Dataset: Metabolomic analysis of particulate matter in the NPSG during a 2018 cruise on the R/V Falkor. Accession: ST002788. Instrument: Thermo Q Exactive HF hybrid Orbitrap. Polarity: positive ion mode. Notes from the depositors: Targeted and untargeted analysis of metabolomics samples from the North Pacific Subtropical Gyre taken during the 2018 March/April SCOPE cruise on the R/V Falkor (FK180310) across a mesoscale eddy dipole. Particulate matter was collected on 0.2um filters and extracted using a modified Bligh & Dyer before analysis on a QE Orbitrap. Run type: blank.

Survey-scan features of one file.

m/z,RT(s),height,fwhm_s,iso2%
101.026,199,4.3e4,5,-
142.123,200,8.8e4,63,-
167.154,200,5.4e4,18,-
281.138,200,5.0e4,13,-
83.086,200,4.8e4,24,-
199.180,200,4.2e4,31,-
184.097,200,4.9e4,12,-
221.153,200,4.6e4,27,-
218.102,201,5.1e4,31,-
396.037,202,5.1e4,32,-
122.105,202,4.7e4,13,-
343.174,203,5.2e4,84,-
101.071,204,2.8e5,4,-
170.118,204,2.3e5,116,-
112.087,204,2.0e5,4,-
73.077,204,2.0e5,5,-
152.082,204,1.3e5,220,-
128.082,204,1.1e5,18,-
87.056,204,1.0e5,459,-
151.098,204,9.3e4,34,-
114.066,204,8.8e4,29,-
138.066,204,7.4e4,21,-
315.300,204,7.1e4,231,-
143.082,204,4.9e4,11,-
153.066,204,4.5e4,9,-
137.071,204,4.3e4,12,-
281.175,204,4.3e4,6,-
188.128,205,2.1e5,278,-
85.077,205,9.1e4,100,-
280.263,206,2.0e5,414,-
368.228,206,1.1e5,317,-
125.079,206,6.0e4,17,-
300.191,206,5.2e4,46,-
313.143,206,4.5e4,9,-
340.348,207,6.5e4,238,-
73.532,207,5.3e4,12,-
267.122,207,4.9e4,77,-
138.099,207,4.9e4,15,-
193.133,207,4.7e4,40,-
140.107,207,4.1e4,7,-
114.055,208,4.4e4,5,-
220.057,209,4.5e4,8,-
154.080,210,1.0e5,17,-
172.091,210,8.5e4,19,-
124.112,210,6.0e4,46,-
105.074,210,6.0e4,46,-
239.074,210,5.6e4,14,-
140.004,210,5.3e4,24,-
313.000,210,4.6e4,10,-
272.186,210,4.3e4,7,-
381.230,210,4.0e4,9,-
101.079,211,5.5e4,58,-
220.030,211,5.2e4,8,-
117.041,211,5.2e4,9,-
138.103,211,4.7e4,7,-
330.191,211,3.9e4,10,-
221.064,212,7.2e4,15,-
354.212,212,5.9e4,70,-
167.154,212,5.1e4,100,-
199.181,212,4.6e4,20,-
164.107,212,3.8e4,13,-
101.026,212,3.4e4,7,-
177.055,212,4.9e4,6,-
106.065,212,4.8e4,17,-
62.982,214,5.1e4,14,-
122.043,215,5.5e4,15,-
93.045,216,1.1e5,21,-
198.149,216,4.6e4,5,-
383.153,217,1.7e5,25,-
96.089,217,6.0e4,50,-
227.091,217,5.3e4,81,-
137.071,217,3.7e4,9,-
338.181,218,4.7e4,15,-
184.097,218,4.4e4,8,-
142.054,218,3.8e4,9,-
239.022,218,3.7e4,9,-
140.004,219,4.7e4,24,-
272.149,220,5.0e4,52,-
323.186,220,4.0e4,7,-
105.066,220,3.9e4,18,-
226.107,221,6.0e4,116,-
90.055,221,5.1e4,14,-
244.118,221,4.8e4,76,-
329.196,221,4.3e4,4,-
325.164,221,4.1e4,12,-
177.055,221,4.1e4,7,-
223.169,221,3.9e4,9,-
103.087,222,5.0e4,6,-
220.154,222,4.8e4,7,-
448.254,222,4.5e4,7,-
126.103,222,3.8e4,6,-
271.137,223,4.8e4,11,-
227.212,223,4.5e4,9,-
205.122,223,4.4e4,8,-
301.164,223,1.2e5,431,-
311.020,223,4.6e4,15,-
212.136,223,4.4e4,25,-
85.040,226,7.0e4,20,-
265.143,226,5.8e4,22,-
140.079,226,3.6e4,10,-
